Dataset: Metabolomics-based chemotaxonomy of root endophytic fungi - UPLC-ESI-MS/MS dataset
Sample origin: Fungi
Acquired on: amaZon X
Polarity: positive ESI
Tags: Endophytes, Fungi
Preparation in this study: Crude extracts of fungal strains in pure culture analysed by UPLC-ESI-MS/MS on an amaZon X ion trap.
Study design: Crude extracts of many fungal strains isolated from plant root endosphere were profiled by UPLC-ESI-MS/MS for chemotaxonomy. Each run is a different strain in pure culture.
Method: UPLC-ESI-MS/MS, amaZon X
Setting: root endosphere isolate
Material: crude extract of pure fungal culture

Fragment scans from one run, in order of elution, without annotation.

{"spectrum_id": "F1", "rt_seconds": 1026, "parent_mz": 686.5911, "ions": [[684.405, 95], [680.454, 57], [679.520, 74], [679.132, 99], [678.868, 61], [675.772, 51], [669.395, 62], [667.630, 71], [660.332, 57], [641.404, 100], [640.399, 70], [611.861, 46], [603.275, 68], [564.167, 50], [524.836, 49], [516.726, 61], [505.359, 64], [495.678, 46], [467.249, 82], [447.380, 59], [409.209, 75], [389.219, 82], [379.184, 77], [371.218, 75], [350.303, 63], [345.034, 80], [314.183, 52], [273.022, 74]]}

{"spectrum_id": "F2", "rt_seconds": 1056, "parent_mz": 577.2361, "ions": [[575.506, 15], [575.308, 100], [567.495, 11], [566.776, 14], [562.242, 8], [558.377, 8], [555.522, 9], [552.555, 11], [551.970, 16], [547.420, 8], [540.500, 12], [531.629, 9], [531.229, 31], [513.563, 8], [504.367, 11], [503.434, 8], [459.161, 7], [410.834, 8], [386.658, 8], [343.114, 9], [319.205, 21], [314.282, 19], [313.288, 7], [266.269, 11], [265.274, 52], [263.176, 9], [247.187, 15], [239.209, 22]]}

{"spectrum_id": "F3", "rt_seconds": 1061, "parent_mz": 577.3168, "ions": [[575.369, 69], [568.556, 19], [567.098, 19], [565.876, 30], [560.120, 30], [559.378, 20], [542.203, 32], [536.804, 20], [532.242, 17], [531.326, 20], [525.959, 26], [503.494, 60], [473.101, 32], [462.210, 21], [397.970, 17], [340.257, 19], [321.209, 24], [319.133, 50], [314.284, 30], [313.311, 52], [265.307, 100], [263.240, 31], [248.272, 20], [247.270, 67], [233.105, 19], [195.236, 19], [165.149, 22], [163.192, 17]]}

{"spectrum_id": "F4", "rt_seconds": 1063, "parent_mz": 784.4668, "ions": [[781.462, 40], [780.099, 45], [779.379, 53], [778.389, 45], [777.466, 91], [775.801, 40], [769.239, 53], [768.525, 46], [768.251, 51], [767.133, 100], [766.781, 69], [766.408, 44], [766.159, 66], [765.762, 75], [764.599, 54], [754.803, 54], [738.648, 43], [711.334, 39], [695.313, 37], [600.455, 73], [599.581, 54], [577.421, 83], [544.834, 47], [542.243, 68], [541.374, 63], [539.147, 42], [517.184, 49], [387.191, 55]]}

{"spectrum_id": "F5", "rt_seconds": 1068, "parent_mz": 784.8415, "ions": [[784.845, 44], [780.137, 83], [779.074, 84], [778.178, 57], [766.743, 95], [765.214, 49], [764.635, 67], [763.062, 51], [762.095, 38], [761.860, 37], [760.219, 41], [756.058, 50], [755.072, 65], [746.730, 48], [746.104, 58], [742.685, 37], [737.054, 49], [697.421, 51], [697.108, 53], [687.553, 50], [599.405, 100], [504.292, 60], [503.227, 64], [502.313, 50], [485.928, 39], [467.305, 43], [460.741, 45], [336.178, 39]]}

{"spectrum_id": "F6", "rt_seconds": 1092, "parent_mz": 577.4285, "ions": [[575.311, 15], [573.179, 14], [571.202, 18], [564.689, 16], [563.946, 15], [558.049, 23], [557.586, 22], [557.270, 15], [553.918, 19], [551.097, 20], [531.631, 40], [530.789, 29], [528.397, 17], [521.410, 20], [521.166, 25], [513.897, 24], [504.384, 16], [501.683, 15], [499.033, 14], [480.139, 17], [479.247, 28], [478.206, 15], [419.294, 16], [319.196, 25], [297.349, 23], [265.198, 100], [247.155, 25], [239.055, 26]]}

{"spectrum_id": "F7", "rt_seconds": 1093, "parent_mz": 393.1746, "ions": [[377.173, 5], [376.249, 15], [375.340, 11], [374.352, 5], [373.285, 8], [364.019, 5], [350.794, 4], [349.292, 5], [336.309, 8], [335.350, 12], [309.285, 6], [293.089, 11], [291.186, 5], [279.146, 6], [278.972, 7], [269.134, 40], [268.150, 100], [267.130, 46], [266.059, 5], [265.099, 5], [260.112, 5], [251.143, 17], [225.123, 6], [211.100, 6], [199.085, 8], [166.951, 5], [157.094, 5], [149.070, 7]]}

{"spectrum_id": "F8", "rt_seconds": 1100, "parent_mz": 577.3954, "ions": [[559.428, 26], [553.547, 100], [553.097, 49], [552.569, 30], [548.089, 57], [538.366, 29], [531.754, 92], [531.208, 42], [529.810, 73], [503.774, 28], [503.157, 41], [500.075, 35], [498.300, 41], [498.024, 33], [497.560, 37], [479.075, 34], [478.559, 51], [476.790, 30], [452.084, 29], [377.243, 27], [313.273, 40], [301.053, 26], [277.106, 28], [265.296, 69], [245.044, 29], [239.158, 49], [235.147, 28], [231.053, 27]]}

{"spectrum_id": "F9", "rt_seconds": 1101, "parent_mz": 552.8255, "ions": [[530.465, 6], [523.658, 12], [523.266, 24], [522.870, 8], [521.138, 7], [499.009, 6], [496.213, 7], [494.517, 6], [493.709, 7], [493.100, 12], [492.741, 7], [492.467, 9], [492.145, 16], [491.812, 14], [491.432, 14], [491.027, 11], [490.685, 6], [489.679, 10], [488.790, 6], [474.555, 7], [473.836, 8], [473.438, 6], [471.691, 14], [455.253, 13], [363.873, 7], [362.849, 18], [361.868, 100], [359.948, 13]]}

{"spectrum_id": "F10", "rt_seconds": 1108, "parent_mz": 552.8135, "ions": [[543.682, 9], [535.495, 6], [531.115, 5], [525.217, 5], [523.997, 8], [523.490, 19], [512.716, 5], [506.959, 7], [495.315, 9], [494.468, 10], [493.757, 8], [493.314, 14], [492.813, 17], [492.447, 10], [492.082, 9], [491.760, 11], [491.136, 5], [490.892, 8], [490.223, 6], [478.503, 5], [475.140, 7], [473.254, 9], [472.869, 9], [471.671, 12], [455.095, 5], [362.892, 12], [361.868, 100], [359.883, 9]]}

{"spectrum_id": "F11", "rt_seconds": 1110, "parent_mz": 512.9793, "ions": [[511.100, 41], [508.560, 37], [507.213, 44], [505.720, 37], [504.943, 56], [503.681, 44], [499.482, 38], [498.862, 38], [497.945, 52], [495.795, 66], [495.457, 36], [495.165, 65], [494.727, 91], [494.125, 49], [493.856, 48], [492.364, 100], [491.543, 91], [490.209, 57], [488.743, 61], [487.097, 78], [486.180, 48], [485.706, 70], [484.714, 71], [480.045, 42], [473.873, 42], [473.557, 48], [471.658, 50], [455.269, 85]]}

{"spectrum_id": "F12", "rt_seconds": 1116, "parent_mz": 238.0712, "ions": [[235.932, 26], [220.253, 5], [219.046, 6], [217.920, 12], [207.019, 5], [206.052, 100], [117.993, 5]]}

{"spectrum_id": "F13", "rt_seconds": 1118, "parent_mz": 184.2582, "ions": [[166.082, 14], [143.153, 8], [142.064, 100], [128.099, 19]]}

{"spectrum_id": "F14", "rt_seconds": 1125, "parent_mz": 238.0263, "ions": [[235.946, 23], [220.054, 4], [219.072, 6], [217.944, 28], [207.095, 5], [206.038, 100], [192.073, 4], [190.966, 4]]}

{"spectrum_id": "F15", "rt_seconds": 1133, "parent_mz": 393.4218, "ions": [[377.074, 5], [376.293, 16], [375.226, 5], [371.672, 5], [371.266, 11], [358.013, 5], [352.103, 12], [347.711, 11], [346.006, 5], [335.293, 23], [332.011, 5], [329.027, 6], [309.238, 16], [297.206, 6], [293.011, 7], [291.114, 9], [280.133, 9], [269.175, 41], [268.131, 100], [267.182, 34], [265.119, 8], [251.157, 29], [235.268, 6], [227.055, 6], [213.116, 9], [211.113, 13], [199.034, 10], [133.178, 5]]}

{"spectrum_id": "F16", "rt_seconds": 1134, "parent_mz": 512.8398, "ions": [[508.708, 37], [506.956, 35], [506.743, 40], [505.081, 41], [504.460, 54], [496.691, 35], [496.211, 55], [495.682, 47], [494.925, 70], [494.320, 47], [493.681, 52], [493.281, 46], [492.809, 66], [492.219, 50], [491.585, 39], [491.157, 48], [490.512, 54], [490.013, 36], [488.829, 57], [487.738, 54], [487.387, 75], [486.113, 57], [470.920, 35], [455.202, 100], [454.961, 38], [422.099, 40], [420.984, 51], [415.208, 39]]}

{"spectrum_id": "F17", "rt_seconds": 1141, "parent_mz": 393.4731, "ions": [[377.310, 7], [376.233, 32], [375.250, 13], [373.900, 5], [373.354, 4], [365.903, 6], [352.060, 7], [351.756, 5], [347.846, 6], [337.741, 7], [336.248, 6], [335.217, 18], [333.909, 6], [306.925, 5], [298.233, 4], [293.176, 6], [291.127, 8], [283.173, 5], [270.101, 9], [269.142, 34], [268.145, 100], [267.180, 14], [253.142, 5], [251.126, 12], [250.147, 7], [227.098, 12], [225.106, 6], [218.280, 7]]}

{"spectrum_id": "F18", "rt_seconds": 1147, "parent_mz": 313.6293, "ions": [[297.178, 23], [296.364, 10], [295.175, 7], [289.084, 35], [287.045, 61], [282.885, 83], [270.240, 50], [258.116, 37], [257.154, 68], [255.083, 10], [254.052, 15], [239.204, 7], [239.086, 17], [237.114, 11], [221.212, 11], [219.209, 7], [201.208, 10], [195.839, 36], [179.141, 6], [170.992, 19], [165.161, 52], [151.107, 100], [137.116, 19], [129.114, 11], [121.114, 8], [116.991, 47], [111.090, 57], [103.053, 15]]}

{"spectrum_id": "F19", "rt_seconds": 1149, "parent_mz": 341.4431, "ions": [[325.240, 11], [323.653, 15], [322.022, 87], [319.678, 26], [303.991, 38], [296.833, 26], [296.241, 30], [295.228, 52], [285.257, 87], [284.241, 100], [283.115, 41], [282.052, 11], [266.301, 17], [259.180, 20], [251.209, 31], [229.209, 20], [221.177, 14], [215.053, 37], [201.115, 29], [199.178, 14], [195.022, 35], [165.208, 14], [149.084, 62], [145.053, 17], [135.174, 66], [122.999, 51], [109.105, 59], [103.066, 86]]}

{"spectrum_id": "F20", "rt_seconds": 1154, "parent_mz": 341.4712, "ions": [[339.209, 38], [329.709, 8], [329.271, 11], [325.021, 15], [322.801, 7], [322.303, 13], [311.928, 32], [301.838, 11], [285.345, 92], [268.208, 5], [218.991, 23], [217.053, 17], [201.147, 16], [199.146, 10], [177.209, 25], [171.147, 17], [150.896, 18], [149.079, 5], [146.053, 23], [136.991, 21], [123.147, 49], [122.948, 27], [115.146, 6], [111.091, 38], [109.136, 100]]}

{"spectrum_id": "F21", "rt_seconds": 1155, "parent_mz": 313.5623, "ions": [[310.334, 17], [296.178, 18], [294.802, 11], [291.835, 22], [285.863, 10], [283.740, 21], [265.865, 16], [258.271, 17], [257.150, 100], [243.084, 25], [239.278, 29], [238.961, 45], [238.210, 54], [227.147, 13], [221.178, 20], [203.116, 32], [201.146, 16], [191.115, 19], [185.927, 9], [181.147, 27], [137.172, 84], [132.116, 47], [125.059, 9], [123.116, 99], [111.089, 43], [110.146, 16], [109.095, 82], [102.928, 9]]}
